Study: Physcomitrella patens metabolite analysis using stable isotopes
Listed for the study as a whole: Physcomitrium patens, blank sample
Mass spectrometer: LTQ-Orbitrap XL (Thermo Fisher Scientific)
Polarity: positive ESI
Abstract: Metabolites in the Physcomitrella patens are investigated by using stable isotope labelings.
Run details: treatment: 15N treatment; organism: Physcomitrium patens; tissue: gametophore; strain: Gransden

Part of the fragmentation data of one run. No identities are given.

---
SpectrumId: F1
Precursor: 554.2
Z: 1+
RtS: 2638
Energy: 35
ions:
  203.3: 4
  336.4: 4
  355.0: 5
  363.0: 4
  371.0: 100
  424.2: 5
  513.2: 4
  518.5: 26
  523.2: 4
  526.5: 3
  534.1: 4
  535.0: 15
  536.0: 72
  537.3: 25

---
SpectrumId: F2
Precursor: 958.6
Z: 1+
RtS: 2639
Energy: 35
ions:
  337.4: 7
  353.1: 23
  564.3: 8
  590.3: 15
  600.6: 23
  617.5: 51
  618.4: 100
  619.2: 9
  761.0: 8
  812.5: 14
  836.1: 10
  878.1: 8
  922.6: 30
  923.5: 13

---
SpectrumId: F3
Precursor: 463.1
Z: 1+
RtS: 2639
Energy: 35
ions:
  192.4: 6
  193.2: 13
  194.1: 7
  207.1: 14
  208.1: 17
  209.2: 8
  296.6: 7
  297.2: 7
  371.4: 28
  381.0: 7
  399.3: 9
  444.9: 100
  445.5: 27
  454.1: 8

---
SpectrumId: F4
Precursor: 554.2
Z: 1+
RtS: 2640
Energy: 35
ions:
  223.4: 2
  240.0: 2
  270.9: 2
  355.0: 6
  362.5: 2
  371.0: 100
  444.7: 2
  473.5: 2
  509.4: 4
  513.1: 3
  518.8: 17
  535.4: 23
  536.3: 41
  537.3: 8

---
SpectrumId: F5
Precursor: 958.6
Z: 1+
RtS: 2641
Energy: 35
ions:
  314.4: 7
  329.6: 8
  423.3: 10
  504.4: 7
  600.4: 32
  618.7: 100
  701.5: 8
  819.9: 10
  823.1: 21
  912.9: 7
  915.5: 7
  922.6: 11
  941.5: 18
  944.9: 10

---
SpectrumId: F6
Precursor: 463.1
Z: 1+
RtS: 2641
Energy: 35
ions:
  193.1: 9
  194.1: 7
  195.2: 4
  207.2: 6
  208.1: 8
  211.1: 5
  223.2: 5
  343.4: 4
  371.2: 22
  399.2: 8
  416.5: 4
  443.9: 7
  445.1: 100
  454.2: 5

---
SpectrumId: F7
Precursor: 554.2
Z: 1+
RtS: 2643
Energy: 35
ions:
  233.1: 3
  355.1: 5
  362.4: 3
  370.9: 100
  471.4: 6
  507.6: 4
  509.2: 6
  518.8: 43
  525.2: 4
  534.7: 7
  535.4: 19
  536.3: 68
  537.3: 8
  546.2: 3

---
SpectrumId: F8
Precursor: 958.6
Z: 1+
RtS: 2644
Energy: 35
ions:
  299.2: 8
  318.2: 8
  338.2: 11
  396.2: 9
  526.6: 7
  588.9: 7
  600.4: 32
  617.6: 34
  618.6: 100
  744.9: 9
  762.4: 12
  778.0: 6
  923.4: 24
  941.3: 7

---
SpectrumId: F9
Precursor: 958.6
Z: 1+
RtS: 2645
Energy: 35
ions:
  337.2: 10
  347.3: 6
  464.5: 6
  499.3: 10
  600.4: 51
  617.5: 56
  618.6: 100
  656.8: 10
  702.7: 12
  703.5: 6
  768.6: 11
  787.6: 6
  913.4: 37
  941.7: 8

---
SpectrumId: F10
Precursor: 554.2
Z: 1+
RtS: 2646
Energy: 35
ions:
  327.2: 3
  355.0: 6
  370.9: 100
  405.6: 3
  411.4: 3
  461.2: 3
  508.1: 3
  516.0: 3
  518.8: 26
  525.7: 4
  534.9: 7
  535.5: 13
  536.3: 49
  537.1: 8

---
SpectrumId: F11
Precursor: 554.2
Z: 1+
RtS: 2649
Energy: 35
ions:
  296.9: 6
  314.4: 5
  355.0: 9
  370.9: 100
  395.2: 5
  436.4: 5
  490.9: 6
  509.2: 6
  518.4: 9
  519.0: 40
  534.7: 6
  535.6: 33
  536.4: 54
  537.3: 16

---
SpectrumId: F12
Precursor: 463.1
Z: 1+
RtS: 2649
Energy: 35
ions:
  193.2: 13
  194.1: 8
  195.1: 8
  207.2: 11
  208.1: 10
  297.1: 6
  370.7: 9
  399.2: 6
  416.6: 6
  421.8: 6
  427.2: 6
  444.3: 7
  445.2: 100
  448.1: 5

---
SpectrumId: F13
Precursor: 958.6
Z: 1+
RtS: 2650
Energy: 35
ions:
  306.5: 7
  313.2: 4
  588.5: 8
  590.8: 8
  599.9: 10
  600.5: 16
  617.7: 81
  618.6: 100
  761.3: 10
  843.5: 6
  877.8: 5
  923.0: 13
  941.1: 5
  941.8: 11

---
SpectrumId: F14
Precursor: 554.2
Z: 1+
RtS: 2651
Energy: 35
ions:
  314.8: 4
  355.1: 8
  370.5: 15
  371.1: 100
  437.2: 2
  480.3: 3
  507.9: 7
  509.6: 4
  510.6: 3
  512.7: 2
  518.8: 26
  535.3: 28
  536.3: 38

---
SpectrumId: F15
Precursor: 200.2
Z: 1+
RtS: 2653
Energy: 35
ions:
  71.0: 11
  74.1: 15
  83.1: 6
  85.0: 4
  88.0: 100
  95.1: 4
  97.0: 5
  100.1: 4
  102.1: 84
  116.1: 36
  130.2: 12
  144.2: 7
  158.4: 7
  159.1: 10

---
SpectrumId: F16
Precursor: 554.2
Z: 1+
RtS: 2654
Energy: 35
ions:
  223.0: 4
  314.5: 4
  355.1: 9
  370.5: 19
  371.1: 100
  403.2: 4
  491.1: 6
  500.3: 4
  508.2: 4
  509.1: 5
  518.8: 44
  535.7: 53
  536.4: 41
  537.4: 5

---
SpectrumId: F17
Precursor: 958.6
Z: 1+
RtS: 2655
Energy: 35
ions:
  337.4: 11
  338.3: 6
  416.9: 5
  589.7: 7
  600.7: 7
  616.8: 8
  617.9: 31
  618.6: 100
  762.4: 9
  777.7: 6
  868.3: 6
  878.1: 7
  914.5: 10
  923.1: 11

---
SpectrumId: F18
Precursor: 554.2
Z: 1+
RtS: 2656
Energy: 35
ions:
  354.6: 4
  355.3: 3
  370.9: 100
  371.5: 2
  415.8: 3
  461.3: 4
  473.4: 3
  494.7: 3
  508.7: 2
  509.3: 4
  518.8: 31
  535.2: 16
  536.2: 53
  545.8: 3

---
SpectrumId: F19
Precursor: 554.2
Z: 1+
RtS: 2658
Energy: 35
ions:
  217.4: 3
  223.0: 3
  354.5: 4
  370.5: 20
  371.1: 100
  412.4: 4
  441.4: 4
  491.2: 3
  508.9: 4
  518.9: 38
  533.9: 4
  535.4: 23
  536.4: 66
  537.5: 3

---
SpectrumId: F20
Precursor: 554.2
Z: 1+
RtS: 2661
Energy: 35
ions:
  257.5: 3
  348.5: 3
  355.2: 16
  370.5: 7
  371.1: 100
  400.4: 3
  463.2: 3
  496.0: 3
  507.4: 7
  508.1: 7
  518.8: 34
  535.2: 19
  536.2: 69
  537.3: 5

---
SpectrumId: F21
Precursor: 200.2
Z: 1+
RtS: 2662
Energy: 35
ions:
  71.1: 10
  74.1: 14
  83.1: 5
  88.1: 100
  95.1: 3
  97.0: 4
  100.1: 7
  102.2: 86
  109.1: 4
  116.1: 34
  130.1: 13
  144.2: 6
  158.3: 5
  159.1: 15

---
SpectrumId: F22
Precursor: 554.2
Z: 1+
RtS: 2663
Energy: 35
ions:
  311.3: 2
  354.8: 3
  371.0: 100
  415.3: 3
  490.1: 4
  497.5: 3
  518.8: 18
  522.2: 2
  525.4: 2
  535.3: 18
  536.1: 46
  537.1: 6

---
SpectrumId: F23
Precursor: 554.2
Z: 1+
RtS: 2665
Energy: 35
ions:
  207.1: 3
  297.1: 3
  313.2: 3
  314.6: 4
  355.4: 9
  371.0: 100
  412.4: 4
  473.2: 4
  517.2: 4
  518.8: 22
  534.4: 4
  535.5: 30
  536.4: 35
  537.0: 6

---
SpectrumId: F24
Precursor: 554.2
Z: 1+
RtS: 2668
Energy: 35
ions:
  301.9: 3
  370.9: 100
  379.8: 5
  424.2: 3
  429.4: 3
  490.1: 5
  490.8: 3
  491.4: 4
  517.1: 4
  518.8: 26
  535.2: 32
  536.1: 37
  536.7: 21
  537.6: 5

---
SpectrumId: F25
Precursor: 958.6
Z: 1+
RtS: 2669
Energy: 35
ions:
  406.4: 9
  445.1: 9
  465.3: 10
  526.6: 7
  533.7: 10
  590.6: 15
  600.1: 43
  617.6: 77
  618.5: 100
  640.7: 10
  650.9: 13
  762.5: 8
  780.5: 11
  877.3: 9

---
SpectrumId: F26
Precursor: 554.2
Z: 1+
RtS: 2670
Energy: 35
ions:
  282.2: 2
  313.4: 3
  336.4: 5
  355.0: 14
  370.9: 100
  411.4: 4
  475.0: 2
  508.2: 4
  509.3: 5
  518.3: 12
  519.0: 21
  526.6: 3
  535.4: 32
  536.4: 66

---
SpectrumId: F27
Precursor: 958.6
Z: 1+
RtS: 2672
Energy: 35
ions:
  337.2: 8
  419.5: 6
  554.4: 7
  589.3: 8
  590.2: 15
  600.4: 57
  617.6: 73
  618.5: 100
  661.3: 8
  744.4: 14
  792.9: 7
  896.5: 15
  923.1: 7
  940.9: 10

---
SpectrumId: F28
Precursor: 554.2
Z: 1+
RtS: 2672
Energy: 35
ions:
  335.3: 7
  354.5: 7
  355.1: 9
  371.1: 100
  411.4: 4
  412.5: 8
  444.9: 5
  490.6: 4
  508.7: 8
  518.9: 27
  533.5: 4
  535.3: 40
  536.2: 58
  537.1: 8

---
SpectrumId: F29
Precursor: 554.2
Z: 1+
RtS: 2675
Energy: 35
ions:
  335.5: 3
  354.5: 8
  355.3: 5
  371.0: 100
  395.5: 3
  411.3: 10
  412.4: 9
  472.8: 3
  491.1: 10
  517.6: 4
  518.8: 28
  533.6: 4
  535.5: 31
  536.4: 40

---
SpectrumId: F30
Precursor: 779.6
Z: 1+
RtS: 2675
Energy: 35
ions:
  252.2: 4
  281.2: 6
  337.2: 11
  407.2: 5
  431.0: 5
  481.3: 5
  505.9: 6
  617.5: 100
  725.4: 15
  743.1: 27
  743.7: 6
  747.4: 7
  748.8: 7
  761.4: 62

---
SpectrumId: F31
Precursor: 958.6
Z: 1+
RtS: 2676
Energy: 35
ions:
  338.4: 11
  474.5: 5
  558.4: 5
  562.6: 9
  589.6: 6
  590.3: 5
  600.5: 47
  617.6: 37
  618.5: 100
  759.3: 5
  761.8: 14
  923.8: 4
  940.8: 7
  951.3: 9

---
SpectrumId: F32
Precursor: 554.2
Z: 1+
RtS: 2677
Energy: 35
ions:
  223.1: 3
  354.2: 7
  355.1: 11
  371.0: 100
  411.2: 28
  412.4: 13
  491.3: 3
  508.6: 5
  517.6: 4
  518.7: 32
  521.9: 3
  535.3: 72
  536.3: 57
  545.0: 2

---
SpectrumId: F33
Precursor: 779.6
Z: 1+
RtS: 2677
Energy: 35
ions:
  445.4: 10
  481.3: 8
  482.5: 6
  499.3: 7
  505.2: 5
  545.0: 5
  616.6: 5
  617.6: 100
  651.3: 5
  706.9: 6
  725.5: 17
  736.7: 7
  743.5: 29
  761.3: 55

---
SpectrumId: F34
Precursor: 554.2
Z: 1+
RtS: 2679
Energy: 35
ions:
  271.6: 4
  335.4: 23
  336.5: 5
  351.4: 6
  354.5: 9
  355.2: 9
  371.1: 91
  411.4: 37
  412.3: 26
  508.5: 4
  518.1: 9
  518.9: 36
  535.3: 49
  536.3: 100

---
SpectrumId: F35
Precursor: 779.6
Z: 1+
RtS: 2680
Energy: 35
ions:
  280.9: 7
  283.0: 6
  337.5: 5
  407.1: 14
  445.5: 5
  446.7: 8
  481.4: 10
  617.5: 100
  687.4: 7
  707.6: 5
  719.6: 5
  725.3: 25
  743.6: 19
  761.3: 74

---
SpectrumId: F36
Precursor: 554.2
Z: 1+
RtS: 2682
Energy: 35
ions:
  335.4: 20
  354.3: 8
  355.3: 6
  371.0: 100
  371.6: 4
  411.4: 76
  412.4: 41
  473.2: 6
  508.9: 8
  509.6: 6
  517.7: 6
  518.8: 20
  535.3: 97
  536.3: 94

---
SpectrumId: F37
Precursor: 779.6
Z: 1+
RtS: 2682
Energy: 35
ions:
  283.0: 5
  341.2: 5
  371.2: 6
  463.2: 8
  504.1: 5
  506.1: 6
  617.5: 100
  638.6: 6
  687.4: 5
  689.7: 7
  725.7: 9
  743.6: 20
  760.9: 7
  761.5: 36

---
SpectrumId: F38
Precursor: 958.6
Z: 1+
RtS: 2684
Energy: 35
ions:
  491.3: 9
  499.2: 10
  519.8: 9
  548.5: 10
  599.0: 11
  600.4: 13
  617.4: 29
  618.5: 100
  701.2: 13
  762.0: 16
  797.1: 10
  878.0: 16
  912.6: 10
  923.0: 20

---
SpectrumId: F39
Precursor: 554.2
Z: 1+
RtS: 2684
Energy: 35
ions:
  335.4: 10
  354.3: 4
  355.2: 7
  371.0: 92
  393.2: 5
  411.3: 57
  412.3: 41
  490.7: 4
  508.3: 5
  509.3: 4
  518.7: 14
  535.3: 100
  536.3: 84
  536.9: 8

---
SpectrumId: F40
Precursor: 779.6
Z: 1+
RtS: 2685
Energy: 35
ions:
  407.2: 8
  430.9: 7
  445.1: 11
  463.3: 12
  481.3: 12
  500.5: 8
  599.7: 7
  617.5: 100
  707.6: 13
  725.4: 8
  743.1: 21
  743.8: 22
  751.4: 7
  761.2: 99

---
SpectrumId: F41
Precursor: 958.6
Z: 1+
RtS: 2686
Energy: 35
ions:
  508.7: 5
  538.0: 5
  562.1: 4
  589.6: 7
  598.1: 5
  599.6: 8
  600.7: 7
  617.5: 32
  618.7: 100
  655.1: 12
  710.3: 5
  733.3: 5
  739.3: 6
  923.3: 5

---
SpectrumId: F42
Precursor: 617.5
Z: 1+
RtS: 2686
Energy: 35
ions:
  335.4: 4
  337.3: 6
  339.4: 5
  491.5: 5
  505.5: 8
  507.6: 4
  519.5: 7
  525.6: 20
  533.4: 7
  543.5: 19
  547.5: 4
  561.5: 4
  581.6: 4
  599.5: 100

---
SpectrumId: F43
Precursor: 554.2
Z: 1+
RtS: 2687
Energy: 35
ions:
  354.6: 6
  355.3: 13
  370.9: 78
  411.3: 90
  412.5: 42
  454.7: 6
  491.0: 5
  507.9: 6
  508.8: 3
  511.6: 5
  519.0: 14
  535.3: 89
  536.4: 100
  544.4: 4

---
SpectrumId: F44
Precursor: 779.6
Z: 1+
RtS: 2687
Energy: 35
ions:
  283.1: 5
  407.4: 7
  430.2: 6
  481.2: 7
  506.1: 5
  514.4: 5
  529.4: 7
  547.3: 5
  617.1: 37
  617.7: 100
  707.4: 7
  725.6: 29
  743.5: 30
  761.4: 59

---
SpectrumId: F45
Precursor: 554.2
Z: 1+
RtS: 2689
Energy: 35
ions:
  227.0: 3
  335.4: 6
  336.6: 4
  354.9: 5
  371.0: 80
  411.3: 58
  412.4: 37
  456.5: 6
  473.1: 4
  509.5: 5
  517.8: 4
  518.8: 23
  535.2: 100
  536.3: 74

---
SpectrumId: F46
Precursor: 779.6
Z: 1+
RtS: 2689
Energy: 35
ions:
  337.3: 6
  430.1: 6
  481.4: 6
  499.3: 10
  523.4: 6
  617.1: 19
  617.7: 100
  645.4: 8
  707.6: 10
  725.6: 11
  742.1: 11
  743.5: 41
  760.4: 19
  761.2: 84

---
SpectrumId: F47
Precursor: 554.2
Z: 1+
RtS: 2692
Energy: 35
ions:
  334.8: 5
  335.4: 4
  350.2: 4
  371.0: 87
  411.3: 62
  412.3: 39
  422.3: 3
  445.0: 6
  466.1: 4
  490.3: 7
  517.6: 9
  518.8: 23
  535.3: 100
  536.4: 81

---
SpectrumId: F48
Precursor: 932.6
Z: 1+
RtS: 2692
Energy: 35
ions:
  313.4: 33
  335.4: 32
  353.4: 8
  573.5: 100
  589.3: 12
  590.8: 90
  591.6: 66
  618.4: 8
  655.0: 8
  748.9: 11
  750.3: 17
  751.3: 22
  868.2: 10
  914.6: 8

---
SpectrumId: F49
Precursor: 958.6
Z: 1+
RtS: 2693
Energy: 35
ions:
  338.1: 8
  599.4: 5
  600.7: 50
  617.6: 57
  618.4: 100
  631.5: 6
  637.4: 8
  660.7: 12
  761.8: 5
  776.3: 4
  825.1: 5
  856.7: 5
  923.1: 15
  941.5: 17

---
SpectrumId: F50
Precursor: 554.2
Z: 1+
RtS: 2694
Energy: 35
ions:
  355.0: 6
  370.4: 5
  371.1: 100
  411.3: 31
  412.3: 33
  441.9: 3
  496.3: 4
  508.4: 5
  512.8: 5
  518.6: 20
  519.3: 5
  534.6: 5
  535.5: 61
  536.4: 35

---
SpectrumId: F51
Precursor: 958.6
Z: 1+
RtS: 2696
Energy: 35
ions:
  464.5: 12
  589.6: 11
  599.5: 10
  600.4: 33
  605.2: 10
  617.3: 50
  618.6: 100
  762.1: 14
  814.3: 33
  878.2: 25
  913.4: 18
  925.6: 9
  938.2: 10
  942.2: 11

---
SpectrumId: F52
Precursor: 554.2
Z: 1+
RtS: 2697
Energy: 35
ions:
  308.7: 3
  327.3: 3
  355.0: 4
  370.4: 11
  371.1: 100
  411.2: 22
  412.3: 14
  482.7: 4
  490.9: 6
  509.3: 5
  518.7: 18
  519.4: 3
  535.4: 52
  536.4: 63

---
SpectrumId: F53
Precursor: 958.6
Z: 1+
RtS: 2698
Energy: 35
ions:
  340.1: 8
  500.6: 6
  529.7: 13
  599.6: 21
  600.6: 15
  618.3: 100
  648.4: 10
  651.0: 7
  677.3: 9
  741.7: 7
  761.4: 16
  795.8: 7
  923.3: 7
  941.8: 7

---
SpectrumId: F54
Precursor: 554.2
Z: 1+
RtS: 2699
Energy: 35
ions:
  298.1: 3
  355.1: 5
  371.0: 100
  411.4: 10
  412.5: 10
  447.3: 2
  461.5: 4
  490.7: 4
  508.1: 4
  509.2: 5
  518.7: 29
  534.0: 3
  535.4: 49
  536.3: 42

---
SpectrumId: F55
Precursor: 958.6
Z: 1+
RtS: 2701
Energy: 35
ions:
  336.9: 18
  475.7: 10
  520.4: 8
  599.7: 28
  600.6: 29
  617.6: 63
  618.6: 100
  663.4: 17
  666.8: 8
  684.6: 8
  726.7: 7
  877.3: 23
  940.9: 16
  941.6: 10

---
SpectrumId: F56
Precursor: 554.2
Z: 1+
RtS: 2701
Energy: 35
ions:
  355.1: 13
  371.0: 100
  411.4: 10
  442.5: 3
  491.3: 5
  508.4: 4
  509.1: 6
  516.1: 4
  518.2: 10
  519.0: 20
  533.9: 6
  534.7: 8
  535.4: 36
  536.3: 73

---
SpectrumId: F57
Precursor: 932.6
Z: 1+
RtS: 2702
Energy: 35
ions:
  313.3: 67
  335.4: 55
  474.6: 12
  573.5: 100
  590.7: 21
  591.4: 73
  631.2: 14
  676.2: 14
  706.7: 11
  735.1: 24
  868.7: 24
  912.9: 12
  914.3: 27
  915.8: 10

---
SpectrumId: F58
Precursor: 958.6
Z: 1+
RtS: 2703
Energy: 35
ions:
  330.1: 5
  443.0: 12
  527.2: 8
  534.7: 5
  600.7: 21
  609.4: 5
  617.4: 41
  618.6: 100
  761.3: 10
  762.4: 5
  785.3: 7
  877.4: 9
  941.5: 10
  950.0: 9

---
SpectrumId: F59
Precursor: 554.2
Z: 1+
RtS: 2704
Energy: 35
ions:
  288.3: 3
  313.2: 3
  355.1: 10
  371.1: 100
  411.7: 5
  412.4: 4
  472.1: 3
  491.1: 10
  508.4: 3
  518.8: 28
  534.1: 3
  535.2: 10
  536.2: 53
  537.2: 5

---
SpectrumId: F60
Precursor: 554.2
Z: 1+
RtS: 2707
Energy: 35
ions:
  223.0: 3
  297.3: 4
  355.1: 4
  364.3: 3
  370.9: 100
  411.5: 5
  414.4: 3
  461.4: 4
  491.2: 3
  509.3: 7
  518.8: 23
  535.0: 17
  536.2: 47
  537.5: 3
